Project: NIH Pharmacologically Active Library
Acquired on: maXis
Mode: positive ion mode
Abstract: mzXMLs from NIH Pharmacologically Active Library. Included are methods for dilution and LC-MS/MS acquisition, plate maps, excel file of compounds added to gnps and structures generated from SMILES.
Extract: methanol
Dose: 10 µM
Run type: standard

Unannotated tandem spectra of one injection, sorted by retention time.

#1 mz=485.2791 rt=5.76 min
BEGIN PEAKS
    Masse 374.832 Int. 12.6
    Masse 365.150 Int. 11.8
    Masse 360.895 Int. 12.1
    Masse 328.821 Int. 15.3
    Masse 308.056 Int. 15.3
    Masse 290.158 Int. 12.3
    Masse 283.907 Int. 14.2
    Masse 269.097 Int. 13.1
    Masse 236.115 Int. 35.9
    Masse 200.856 Int. 12.1
    Masse 181.084 Int. 45.6
    Masse 180.081 Int. 100.0
    Masse 165.053 Int. 11.8
    Masse 164.047 Int. 12.1
    Masse 145.095 Int. 11.8
    Masse 143.088 Int. 12.3
    Masse 129.982 Int. 15.0
    Masse 61.090 Int. 15.3
END PEAKS

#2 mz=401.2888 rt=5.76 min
BEGIN PEAKS
    Masse 401.287 Int. 100.0
    Masse 359.233 Int. 16.5
    Masse 357.135 Int. 19.3
    Masse 342.233 Int. 15.6
    Masse 341.049 Int. 16.0
    Masse 325.056 Int. 29.2
    Masse 314.285 Int. 23.6
    Masse 299.092 Int. 16.5
    Masse 296.286 Int. 22.2
    Masse 284.261 Int. 24.1
    Masse 264.821 Int. 22.2
    Masse 254.157 Int. 21.7
    Masse 231.037 Int. 18.9
    Masse 211.901 Int. 17.5
    Masse 201.975 Int. 22.6
    Masse 188.984 Int. 17.9
    Masse 114.089 Int. 27.4
    Masse 79.934 Int. 30.2
END PEAKS

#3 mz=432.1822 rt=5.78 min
BEGIN PEAKS
    Masse 358.142 Int. 15.5
    Masse 291.818 Int. 14.9
    Masse 284.957 Int. 15.2
    Masse 273.113 Int. 16.4
    Masse 272.112 Int. 74.9
    Masse 257.088 Int. 16.7
    Masse 248.835 Int. 16.1
    Masse 245.927 Int. 14.6
    Masse 226.917 Int. 17.3
    Masse 215.087 Int. 37.0
    Masse 214.105 Int. 17.6
    Masse 200.072 Int. 15.5
    Masse 187.097 Int. 35.2
    Masse 162.008 Int. 17.0
    Masse 154.056 Int. 28.7
    Masse 122.058 Int. 17.9
    Masse 106.037 Int. 25.1
    Masse 105.032 Int. 100.0
END PEAKS

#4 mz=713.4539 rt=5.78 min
BEGIN PEAKS
    Masse 713.445 Int. 100.0
    Masse 587.842 Int. 9.8
    Masse 559.776 Int. 10.3
    Masse 549.044 Int. 12.4
    Masse 507.271 Int. 8.8
    Masse 506.993 Int. 13.8
    Masse 502.080 Int. 9.3
    Masse 490.384 Int. 11.2
    Masse 392.188 Int. 9.1
    Masse 367.851 Int. 11.0
    Masse 357.835 Int. 8.8
    Masse 331.221 Int. 10.3
    Masse 287.040 Int. 8.8
    Masse 244.926 Int. 13.1
    Masse 244.120 Int. 9.1
    Masse 225.841 Int. 10.3
    Masse 180.086 Int. 9.5
    Masse 107.968 Int. 14.1
END PEAKS

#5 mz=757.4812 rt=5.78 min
BEGIN PEAKS
    Masse 653.064 Int. 66.7
    Masse 644.739 Int. 71.7
    Masse 608.810 Int. 55.0
    Masse 573.220 Int. 100.0
    Masse 549.692 Int. 61.7
    Masse 514.970 Int. 66.7
    Masse 462.876 Int. 56.7
    Masse 450.985 Int. 58.3
    Masse 439.845 Int. 65.0
    Masse 427.230 Int. 66.7
    Masse 353.260 Int. 56.7
    Masse 339.282 Int. 98.4
    Masse 308.958 Int. 53.3
    Masse 291.978 Int. 63.4
    Masse 264.921 Int. 73.4
    Masse 199.091 Int. 83.3
    Masse 131.069 Int. 66.7
    Masse 120.983 Int. 61.7
END PEAKS

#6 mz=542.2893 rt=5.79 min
BEGIN PEAKS
    Masse 437.344 Int. 23.7
    Masse 433.465 Int. 24.9
    Masse 422.733 Int. 24.3
    Masse 407.184 Int. 24.9
    Masse 395.470 Int. 34.7
    Masse 353.177 Int. 30.1
    Masse 342.189 Int. 26.6
    Masse 277.812 Int. 28.3
    Masse 268.087 Int. 28.9
    Masse 242.180 Int. 28.9
    Masse 236.120 Int. 100.0
    Masse 182.094 Int. 33.0
    Masse 180.082 Int. 64.2
    Masse 153.154 Int. 25.4
    Masse 137.884 Int. 26.0
    Masse 136.021 Int. 27.2
    Masse 123.115 Int. 23.7
    Masse 105.002 Int. 35.3
END PEAKS

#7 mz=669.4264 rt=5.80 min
BEGIN PEAKS
    Masse 642.103 Int. 32.2
    Masse 557.280 Int. 33.6
    Masse 476.993 Int. 29.5
    Masse 470.396 Int. 30.2
    Masse 420.224 Int. 28.9
    Masse 408.190 Int. 38.3
    Masse 407.176 Int. 100.0
    Masse 374.065 Int. 28.2
    Masse 359.206 Int. 31.6
    Masse 338.121 Int. 33.6
    Masse 326.878 Int. 28.2
    Masse 318.156 Int. 32.2
    Masse 287.150 Int. 27.5
    Masse 215.090 Int. 36.3
    Masse 200.095 Int. 31.6
    Masse 184.104 Int. 35.6
    Masse 172.177 Int. 32.9
    Masse 155.069 Int. 35.6
END PEAKS

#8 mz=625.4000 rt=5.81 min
BEGIN PEAKS
    Masse 623.314 Int. 50.6
    Masse 609.743 Int. 63.5
    Masse 586.265 Int. 52.9
    Masse 553.300 Int. 57.7
    Masse 548.764 Int. 55.3
    Masse 408.177 Int. 58.9
    Masse 407.189 Int. 100.0
    Masse 329.853 Int. 58.9
    Masse 316.182 Int. 49.4
    Masse 262.090 Int. 85.9
    Masse 214.114 Int. 51.8
    Masse 203.105 Int. 51.8
    Masse 186.083 Int. 52.9
    Masse 169.993 Int. 62.4
    Masse 156.079 Int. 51.8
    Masse 135.094 Int. 60.0
    Masse 111.040 Int. 48.2
    Masse 77.986 Int. 48.2
END PEAKS

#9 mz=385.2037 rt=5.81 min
BEGIN PEAKS
    Masse 281.797 Int. 3.7
    Masse 171.106 Int. 3.4
    Masse 163.937 Int. 3.7
    Masse 160.994 Int. 3.2
    Masse 134.067 Int. 11.3
    Masse 133.064 Int. 100.0
    Masse 133.017 Int. 3.6
    Masse 125.093 Int. 3.9
    Masse 108.085 Int. 4.3
    Masse 107.850 Int. 3.6
    Masse 106.070 Int. 8.2
    Masse 105.070 Int. 18.5
    Masse 103.053 Int. 4.5
    Masse 102.091 Int. 3.6
    Masse 78.984 Int. 3.6
    Masse 77.089 Int. 3.9
    Masse 52.063 Int. 3.2
    Masse 51.999 Int. 4.2
END PEAKS

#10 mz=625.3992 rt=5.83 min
BEGIN PEAKS
    Masse 623.434 Int. 48.8
    Masse 623.302 Int. 48.8
    Masse 622.419 Int. 73.3
    Masse 611.446 Int. 47.7
    Masse 584.739 Int. 51.2
    Masse 467.922 Int. 52.3
    Masse 432.819 Int. 61.7
    Masse 407.162 Int. 100.0
    Masse 391.948 Int. 51.2
    Masse 375.198 Int. 53.5
    Masse 326.705 Int. 52.3
    Masse 313.118 Int. 55.8
    Masse 189.071 Int. 48.8
    Masse 179.827 Int. 52.3
    Masse 141.050 Int. 47.7
    Masse 134.071 Int. 47.7
    Masse 126.052 Int. 54.7
    Masse 78.064 Int. 50.0
END PEAKS

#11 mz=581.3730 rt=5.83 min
BEGIN PEAKS
    Masse 563.267 Int. 53.0
    Masse 553.774 Int. 54.1
    Masse 509.278 Int. 100.0
    Masse 479.266 Int. 51.8
    Masse 461.464 Int. 53.0
    Masse 408.182 Int. 56.5
    Masse 361.262 Int. 48.3
    Masse 342.145 Int. 55.3
    Masse 331.166 Int. 84.7
    Masse 314.225 Int. 49.4
    Masse 304.152 Int. 55.3
    Masse 259.115 Int. 68.3
    Masse 244.117 Int. 60.0
    Masse 243.111 Int. 54.1
    Masse 235.161 Int. 50.6
    Masse 186.072 Int. 54.1
    Masse 169.076 Int. 62.4
    Masse 127.031 Int. 53.0
END PEAKS

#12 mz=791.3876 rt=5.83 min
BEGIN PEAKS
    Masse 789.516 Int. 25.4
    Masse 625.040 Int. 30.0
    Masse 604.413 Int. 30.0
    Masse 489.023 Int. 32.3
    Masse 457.152 Int. 32.3
    Masse 447.164 Int. 27.7
    Masse 437.182 Int. 23.8
    Masse 429.269 Int. 26.1
    Masse 408.186 Int. 27.7
    Masse 407.180 Int. 100.0
    Masse 403.106 Int. 29.2
    Masse 385.246 Int. 36.9
    Masse 361.175 Int. 32.3
    Masse 350.903 Int. 24.6
    Masse 333.242 Int. 29.2
    Masse 222.136 Int. 26.1
    Masse 212.930 Int. 31.5
    Masse 192.165 Int. 36.9
END PEAKS

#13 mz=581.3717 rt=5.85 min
BEGIN PEAKS
    Masse 581.366 Int. 100.0
    Masse 579.418 Int. 9.9
    Masse 510.739 Int. 8.7
    Masse 504.818 Int. 8.5
    Masse 487.045 Int. 10.5
    Masse 449.216 Int. 8.7
    Masse 406.968 Int. 9.4
    Masse 406.005 Int. 9.9
    Masse 378.762 Int. 9.8
    Masse 360.994 Int. 8.9
    Masse 243.123 Int. 8.5
    Masse 201.085 Int. 8.3
    Masse 171.057 Int. 8.3
    Masse 156.949 Int. 10.5
    Masse 141.062 Int. 8.7
    Masse 130.105 Int. 10.5
    Masse 115.054 Int. 11.3
    Masse 111.038 Int. 9.6
END PEAKS

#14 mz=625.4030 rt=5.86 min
BEGIN PEAKS
    Masse 625.402 Int. 100.0
    Masse 623.422 Int. 24.1
    Masse 622.425 Int. 29.2
    Masse 621.404 Int. 27.7
    Masse 555.725 Int. 34.3
    Masse 497.089 Int. 28.5
    Masse 413.131 Int. 29.2
    Masse 379.168 Int. 24.1
    Masse 361.171 Int. 23.4
    Masse 342.259 Int. 29.2
    Masse 340.891 Int. 31.4
    Masse 339.287 Int. 24.1
    Masse 323.225 Int. 30.7
    Masse 300.822 Int. 29.9
    Masse 227.124 Int. 31.4
    Masse 198.881 Int. 35.0
    Masse 156.097 Int. 31.4
    Masse 120.063 Int. 36.5
END PEAKS

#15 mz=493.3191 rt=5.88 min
BEGIN PEAKS
    Masse 493.313 Int. 100.0
    Masse 429.826 Int. 9.5
    Masse 389.312 Int. 10.6
    Masse 381.182 Int. 13.0
    Masse 313.199 Int. 10.0
    Masse 290.124 Int. 10.6
    Masse 288.905 Int. 10.0
    Masse 268.102 Int. 11.1
    Masse 261.147 Int. 9.7
    Masse 219.135 Int. 9.7
    Masse 211.145 Int. 9.5
    Masse 211.076 Int. 13.0
    Masse 179.789 Int. 9.5
    Masse 172.993 Int. 17.0
    Masse 157.066 Int. 9.5
    Masse 155.059 Int. 11.9
    Masse 139.128 Int. 11.1
    Masse 112.049 Int. 11.7
END PEAKS

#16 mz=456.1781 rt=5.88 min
BEGIN PEAKS
    Masse 438.165 Int. 23.7
    Masse 316.151 Int. 22.5
    Masse 316.116 Int. 21.3
    Masse 306.166 Int. 21.3
    Masse 289.118 Int. 33.9
    Masse 288.115 Int. 60.6
    Masse 276.120 Int. 22.2
    Masse 274.101 Int. 100.0
    Masse 272.086 Int. 19.2
    Masse 264.119 Int. 30.0
    Masse 261.093 Int. 23.4
    Masse 259.080 Int. 22.5
    Masse 254.125 Int. 24.3
    Masse 250.101 Int. 21.0
    Masse 248.085 Int. 33.6
    Masse 238.105 Int. 21.0
    Masse 211.072 Int. 20.1
    Masse 151.014 Int. 30.6
END PEAKS

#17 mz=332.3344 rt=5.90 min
BEGIN PEAKS
    Masse 332.331 Int. 34.1
    Masse 261.910 Int. 25.4
    Masse 246.117 Int. 27.2
    Masse 245.911 Int. 20.8
    Masse 241.273 Int. 50.9
    Masse 240.267 Int. 100.0
    Masse 219.036 Int. 48.0
    Masse 215.137 Int. 20.8
    Masse 212.913 Int. 24.3
    Masse 184.077 Int. 31.2
    Masse 166.164 Int. 21.4
    Masse 156.092 Int. 29.5
    Masse 151.009 Int. 28.9
    Masse 127.018 Int. 23.1
    Masse 109.071 Int. 28.9
    Masse 107.080 Int. 29.5
    Masse 97.008 Int. 22.0
    Masse 91.054 Int. 78.0
END PEAKS

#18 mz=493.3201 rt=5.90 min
BEGIN PEAKS
    Masse 421.173 Int. 80.7
    Masse 419.161 Int. 89.5
    Masse 403.114 Int. 77.2
    Masse 401.198 Int. 71.9
    Masse 384.168 Int. 77.2
    Masse 369.116 Int. 71.9
    Masse 357.146 Int. 79.0
    Masse 351.130 Int. 87.7
    Masse 340.886 Int. 71.9
    Masse 315.064 Int. 75.4
    Masse 276.228 Int. 82.4
    Masse 264.124 Int. 70.2
    Masse 259.214 Int. 100.0
    Masse 250.184 Int. 77.2
    Masse 235.133 Int. 77.2
    Masse 230.196 Int. 70.2
    Masse 218.988 Int. 73.7
    Masse 140.175 Int. 79.0
END PEAKS

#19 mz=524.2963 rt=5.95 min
BEGIN PEAKS
    Masse 524.291 Int. 11.4
    Masse 421.224 Int. 6.8
    Masse 392.329 Int. 7.6
    Masse 358.121 Int. 6.4
    Masse 295.252 Int. 6.1
    Masse 291.098 Int. 6.6
    Masse 265.939 Int. 7.6
    Masse 257.126 Int. 6.9
    Masse 236.115 Int. 6.6
    Masse 232.922 Int. 9.4
    Masse 201.014 Int. 7.3
    Masse 182.092 Int. 9.2
    Masse 181.081 Int. 23.2
    Masse 180.080 Int. 100.0
    Masse 177.934 Int. 8.7
    Masse 169.060 Int. 6.6
    Masse 162.873 Int. 8.1
    Masse 130.159 Int. 6.8
END PEAKS

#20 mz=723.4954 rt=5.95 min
BEGIN PEAKS
    Masse 721.396 Int. 100.0
    Masse 685.428 Int. 79.2
    Masse 590.383 Int. 75.0
    Masse 576.800 Int. 75.0
    Masse 531.336 Int. 72.9
    Masse 522.209 Int. 81.2
    Masse 485.832 Int. 77.1
    Masse 473.799 Int. 98.0
    Masse 469.162 Int. 89.6
    Masse 425.138 Int. 75.0
    Masse 421.230 Int. 83.4
    Masse 404.342 Int. 75.0
    Masse 374.963 Int. 85.5
    Masse 371.176 Int. 81.2
    Masse 369.131 Int. 70.9
    Masse 321.128 Int. 79.2
    Masse 268.072 Int. 93.8
    Masse 232.012 Int. 77.1
END PEAKS

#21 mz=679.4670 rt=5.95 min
BEGIN PEAKS
    Masse 677.422 Int. 72.1
    Masse 677.085 Int. 100.0
    Masse 649.351 Int. 60.6
    Masse 502.758 Int. 68.8
    Masse 470.974 Int. 73.8
    Masse 437.190 Int. 67.2
    Masse 433.187 Int. 59.0
    Masse 421.224 Int. 62.3
    Masse 410.255 Int. 68.8
    Masse 395.114 Int. 68.8
    Masse 389.249 Int. 77.0
    Masse 359.214 Int. 62.3
    Masse 304.930 Int. 85.2
    Masse 232.097 Int. 57.4
    Masse 224.137 Int. 68.8
    Masse 178.019 Int. 68.8
    Masse 162.967 Int. 78.7
    Masse 146.976 Int. 75.4
END PEAKS

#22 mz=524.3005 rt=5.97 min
BEGIN PEAKS
    Masse 524.301 Int. 12.4
    Masse 464.166 Int. 11.0
    Masse 405.119 Int. 13.5
    Masse 395.787 Int. 11.0
    Masse 395.157 Int. 11.5
    Masse 391.191 Int. 10.7
    Masse 358.128 Int. 13.0
    Masse 313.801 Int. 10.1
    Masse 248.995 Int. 11.0
    Masse 225.109 Int. 13.0
    Masse 220.945 Int. 11.5
    Masse 181.077 Int. 25.9
    Masse 180.079 Int. 100.0
    Masse 176.049 Int. 11.0
    Masse 170.009 Int. 10.1
    Masse 162.056 Int. 10.7
    Masse 150.122 Int. 12.4
    Masse 108.963 Int. 12.7
END PEAKS

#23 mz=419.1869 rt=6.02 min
BEGIN PEAKS
    Masse 417.250 Int. 70.5
    Masse 416.897 Int. 67.2
    Masse 403.226 Int. 70.5
    Masse 373.149 Int. 70.5
    Masse 325.713 Int. 90.2
    Masse 320.161 Int. 65.6
    Masse 311.162 Int. 67.2
    Masse 286.919 Int. 77.1
    Masse 269.025 Int. 67.2
    Masse 230.940 Int. 65.6
    Masse 226.113 Int. 67.2
    Masse 200.140 Int. 95.1
    Masse 183.785 Int. 100.0
    Masse 178.024 Int. 72.1
    Masse 167.117 Int. 65.6
    Masse 155.007 Int. 77.1
    Masse 121.101 Int. 65.6
    Masse 119.081 Int. 68.8
END PEAKS

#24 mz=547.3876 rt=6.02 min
BEGIN PEAKS
    Masse 547.382 Int. 100.0
    Masse 544.036 Int. 20.9
    Masse 525.949 Int. 19.2
    Masse 513.358 Int. 21.5
    Masse 511.318 Int. 32.2
    Masse 484.885 Int. 23.2
    Masse 419.167 Int. 39.0
    Masse 412.834 Int. 25.4
    Masse 365.145 Int. 20.9
    Masse 338.099 Int. 18.6
    Masse 336.085 Int. 19.8
    Masse 323.160 Int. 25.4
    Masse 295.091 Int. 20.3
    Masse 274.897 Int. 18.1
    Masse 226.946 Int. 24.3
    Masse 214.122 Int. 29.4
    Masse 182.084 Int. 18.6
    Masse 121.096 Int. 19.8
END PEAKS

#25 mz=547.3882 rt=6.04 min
BEGIN PEAKS
    Masse 547.385 Int. 100.0
    Masse 532.560 Int. 22.8
    Masse 532.221 Int. 19.9
    Masse 463.560 Int. 25.1
    Masse 404.785 Int. 20.5
    Masse 401.859 Int. 21.1
    Masse 396.907 Int. 22.2
    Masse 382.768 Int. 28.7
    Masse 377.870 Int. 21.6
    Masse 376.826 Int. 25.7
    Masse 368.167 Int. 24.6
    Masse 349.204 Int. 21.1
    Masse 288.116 Int. 25.1
    Masse 266.143 Int. 25.7
    Masse 236.052 Int. 22.2
    Masse 177.965 Int. 33.3
    Masse 168.086 Int. 20.5
    Masse 113.128 Int. 29.2
END PEAKS

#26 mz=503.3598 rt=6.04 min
BEGIN PEAKS
    Masse 499.891 Int. 61.3
    Masse 482.752 Int. 85.5
    Masse 448.152 Int. 87.1
    Masse 401.457 Int. 83.9
    Masse 401.157 Int. 58.1
    Masse 341.294 Int. 79.0
    Masse 336.340 Int. 75.8
    Masse 335.152 Int. 77.4
    Masse 289.808 Int. 71.0
    Masse 279.869 Int. 61.3
    Masse 260.077 Int. 64.5
    Masse 251.091 Int. 66.1
    Masse 240.032 Int. 66.1
    Masse 236.009 Int. 79.0
    Masse 185.904 Int. 100.0
    Masse 160.994 Int. 67.7
    Masse 136.030 Int. 58.1
    Masse 109.104 Int. 61.3
END PEAKS

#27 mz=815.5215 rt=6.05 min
BEGIN PEAKS
    Masse 815.512 Int. 100.0
    Masse 771.028 Int. 16.0
    Masse 730.403 Int. 19.6
    Masse 685.396 Int. 14.5
    Masse 627.350 Int. 11.9
    Masse 624.407 Int. 11.3
    Masse 613.182 Int. 16.9
    Masse 606.699 Int. 11.6
    Masse 578.961 Int. 11.0
    Masse 566.908 Int. 12.8
    Masse 524.261 Int. 12.5
    Masse 463.260 Int. 12.8
    Masse 395.331 Int. 13.6
    Masse 357.138 Int. 11.3
    Masse 271.150 Int. 11.0
    Masse 250.171 Int. 12.2
    Masse 219.176 Int. 11.9
    Masse 134.071 Int. 14.0
END PEAKS

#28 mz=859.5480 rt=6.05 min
BEGIN PEAKS
    Masse 859.538 Int. 100.0
    Masse 823.775 Int. 13.6
    Masse 796.800 Int. 16.2
    Masse 697.165 Int. 15.7
    Masse 589.096 Int. 16.6
    Masse 557.855 Int. 17.4
    Masse 551.424 Int. 14.9
    Masse 533.167 Int. 16.2
    Masse 515.068 Int. 16.6
    Masse 458.769 Int. 17.0
    Masse 411.194 Int. 18.3
    Masse 348.268 Int. 13.2
    Masse 280.915 Int. 20.0
    Masse 207.009 Int. 21.3
    Masse 200.097 Int. 19.2
    Masse 145.071 Int. 13.6
    Masse 133.983 Int. 14.9
    Masse 71.092 Int. 25.5
END PEAKS

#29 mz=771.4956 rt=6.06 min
BEGIN PEAKS
    Masse 771.485 Int. 100.0
    Masse 726.822 Int. 7.8
    Masse 704.169 Int. 9.6
    Masse 600.119 Int. 9.7
    Masse 588.783 Int. 10.3
    Masse 570.113 Int. 8.2
    Masse 560.110 Int. 8.8
    Masse 457.186 Int. 8.4
    Masse 419.262 Int. 11.5
    Masse 394.334 Int. 9.2
    Masse 390.294 Int. 10.1
    Masse 357.146 Int. 8.4
    Masse 331.168 Int. 9.7
    Masse 301.147 Int. 10.3
    Masse 199.082 Int. 8.6
    Masse 194.995 Int. 10.3
    Masse 155.074 Int. 10.7
    Masse 148.018 Int. 9.2
END PEAKS

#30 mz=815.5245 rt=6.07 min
BEGIN PEAKS
    Masse 815.516 Int. 100.0
    Masse 793.604 Int. 10.6
    Masse 732.435 Int. 10.9
    Masse 729.417 Int. 13.2
    Masse 681.298 Int. 14.0
    Masse 656.982 Int. 10.6
    Masse 652.474 Int. 11.2
    Masse 623.489 Int. 10.3
    Masse 600.724 Int. 10.0
    Masse 579.734 Int. 14.6
    Masse 573.268 Int. 12.9
    Masse 549.170 Int. 10.0
    Masse 453.283 Int. 14.6
    Masse 391.853 Int. 10.6
    Masse 371.314 Int. 10.0
    Masse 354.184 Int. 11.2
    Masse 345.152 Int. 13.8
    Masse 287.881 Int. 13.2
END PEAKS
